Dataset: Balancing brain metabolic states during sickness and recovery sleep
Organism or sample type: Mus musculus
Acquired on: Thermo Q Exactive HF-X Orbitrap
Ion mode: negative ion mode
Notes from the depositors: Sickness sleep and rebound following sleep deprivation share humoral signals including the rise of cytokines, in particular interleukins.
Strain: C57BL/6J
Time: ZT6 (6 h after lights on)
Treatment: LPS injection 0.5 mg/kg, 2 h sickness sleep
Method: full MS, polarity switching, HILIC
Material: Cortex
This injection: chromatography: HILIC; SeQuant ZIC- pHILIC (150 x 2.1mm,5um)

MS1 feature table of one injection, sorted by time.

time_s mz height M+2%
813 96.9695 2.5e6 -
814 157.1232 4.3e6 -
814 138.0195 3.9e6 -
814 174.9696 3.1e5 -
817 174.9760 1.1e6 -
818 174.9383 1.1e6 -
818 156.9301 3.3e5 -
820 121.0293 4.2e6 -
820 87.0450 3.3e6 -
820 214.9365 1.6e6 -
820 174.9375 1.2e6 -
821 138.0195 3.8e6 -
821 240.8957 1.6e6 -
821 84.0090 1.6e6 -
821 414.8554 1.2e6 -
822 171.1390 1.5e6 -
822 238.8858 9.2e5 -
822 238.8986 6.4e5 -
822 512.8323 6.3e5 -
822 238.8809 3.0e5 -
823 238.8846 7.1e5 -
823 478.7905 6.4e5 -
823 239.8957 4.2e5 -
824 238.9209 5.0e5 -
826 101.0607 4.0e6 -
826 94.9902 3.4e6 -
826 174.9747 1.1e6 -
827 93.0345 3.9e6 -
827 112.0515 2.1e6 -
827 209.8930 3.1e5 -
828 398.8240 4.0e6 -
828 198.9084 8.9e5 -
829 87.0451 3.1e6 -
829 129.0920 2.6e6 -
829 84.0090 1.9e6 -
830 94.9902 3.6e6 -
830 670.7865 1.2e6 -
830 79.7154 2.8e5 -
830 862.7811 2.8e5 -
831 121.0293 4.1e6 -
831 494.8218 2.0e6 -
831 112.0515 1.9e6 -
831 173.1043 1.5e6 -
831 93.0012 9.5e5 -
831 516.8035 3.8e5 -
832 73.0294 1.9e6 -
832 174.9380 1.0e6 -
833 214.9365 1.4e6 -
836 138.0195 3.8e6 -
836 173.1044 2.5e6 -
836 176.9606 2.1e6 -
836 183.1125 1.6e6 -
836 174.9610 1.2e6 -
836 131.0824 4.1e5 -
837 157.1232 4.3e6 -
837 350.9098 3.1e5 -
838 121.0294 4.3e6 -
838 96.9695 2.6e6 -
838 89.0243 1.1e6 -
838 174.9365 6.3e5 -
838 174.9635 3.9e5 -
838 350.9075 3.4e5 -
838 525.0322 3.1e5 -
839 219.1753 3.3e6 -
839 94.9904 2.9e6 -
839 174.9522 1.4e6 -
839 174.9757 1.0e6 -
839 174.9433 3.1e5 -
839 138.0933 3.0e5 -
840 156.9624 3.1e5 -
842 121.0293 4.1e6 -
842 87.0450 3.3e6 -
842 171.1390 1.4e6 -
842 134.0471 1.3e6 -
842 115.0399 8.8e5 -
844 214.9365 1.5e6 -
844 174.9382 1.1e6 -
844 156.9301 3.5e5 -
845 174.9687 3.4e5 -
846 101.0608 3.5e6 -
846 156.9498 3.5e5 -
847 138.0195 3.8e6 -
847 94.9902 3.3e6 -
847 129.0920 2.3e6 -
848 350.9304 3.2e5 -
849 87.0450 3.0e6 -
850 101.0607 4.2e6 -
850 121.0293 4.0e6 -
850 134.0471 1.3e6 -
850 256.8712 5.4e5 -
850 156.9421 4.5e5 -
851 84.0090 1.8e6 -
851 156.9420 3.5e5 -
853 143.1076 3.2e6 -
853 176.9606 2.3e6 -
853 174.9382 1.1e6 -
853 156.9301 3.3e5 -
854 87.0450 3.1e6 -
855 112.0515 2.0e6 -
855 115.0399 9.1e5 -
856 115.0764 4.2e6 -
857 157.1232 3.9e6 -
857 84.0090 1.8e6 -
858 73.0294 1.9e6 -
859 174.9519 1.4e6 -
859 174.9385 1.0e6 -
859 350.9075 4.2e5 -
859 156.9625 3.0e5 -
862 121.0293 3.9e6 -
862 94.9902 3.3e6 -
862 176.9606 2.0e6 -
862 358.9063 7.5e5 -
862 350.9330 3.8e5 -
865 121.0293 3.9e6 -
865 350.9099 4.0e5 -
866 219.1752 3.2e6 -
866 94.9902 3.0e6 -
866 174.9387 8.4e5 -
867 174.9730 3.6e5 -
868 174.9374 1.1e6 -
868 174.9771 4.1e5 -
869 157.1232 3.9e6 -
871 78.9590 4.2e6 -
871 121.0293 4.1e6 -
871 238.8915 3.6e6 -
871 116.9284 7.2e5 -
872 174.9609 1.1e6 -
872 350.9331 3.7e5 -
872 156.9508 3.2e5 -
872 174.9639 2.8e5 -
874 138.0195 3.7e6 -
874 94.9901 3.0e6 -
874 174.9384 9.6e5 -
874 174.9694 2.7e5 -
875 101.0606 4.0e6 -
875 143.1077 2.7e6 -
876 78.9590 4.3e6 -
876 121.0293 4.2e6 -
876 219.1752 3.2e6 -
876 129.0919 2.4e6 -
876 166.9935 1.1e6 -
877 93.0344 3.9e6 -
877 94.9902 3.2e6 -
877 84.0090 1.6e6 -
877 350.9079 3.8e5 -
881 157.1232 3.9e6 -
881 89.0243 1.1e6 -
882 238.8916 3.0e6 -
882 171.1390 1.4e6 -
883 374.8659 8.2e5 -
883 156.9615 3.8e5 -
884 94.9903 2.8e6 -
885 78.9590 4.2e6 -
885 143.1077 2.8e6 -
885 196.9384 1.4e6 -
886 106.0409 4.3e5 -
886 889.8036 3.0e5 -
887 174.9378 1.1e6 -
887 174.9761 8.8e5 -
888 96.9695 2.3e6 -
888 176.9606 2.0e6 -
888 214.9365 1.3e6 -
892 73.0294 1.8e6 -
893 219.1752 3.3e6 -
893 174.9520 1.3e6 -
894 84.0090 1.7e6 -
894 550.8301 8.1e5 -
895 129.0920 2.4e6 -
896 121.0293 4.0e6 -
896 78.9590 3.9e6 -
896 93.0345 3.8e6 -
896 87.0450 3.3e6 -
896 112.0515 1.7e6 -
896 214.9365 1.3e6 -
896 174.9747 1.2e6 -
896 156.9618 3.5e5 -
898 174.9624 5.3e5 -
899 94.9903 2.7e6 -
900 174.9522 1.3e6 -
900 134.0471 1.2e6 -
900 166.9936 1.0e6 -
901 138.0195 3.7e6 -
901 238.8916 2.4e6 -
901 96.9695 2.2e6 -
901 135.9449 2.8e5 -
902 174.9610 1.2e6 -
902 93.0012 9.1e5 -
903 78.9590 3.8e6 -
903 73.0294 1.8e6 -
903 174.9635 3.8e5 -
905 174.9525 1.2e6 -
907 94.9903 2.8e6 -
907 84.0090 1.7e6 -
907 214.9365 1.3e6 -
909 94.9901 2.5e6 -
909 174.9761 9.4e5 -
910 121.0294 3.9e6 -
910 112.0515 1.9e6 -
910 174.9732 3.6e5 -
911 157.1232 3.9e6 -
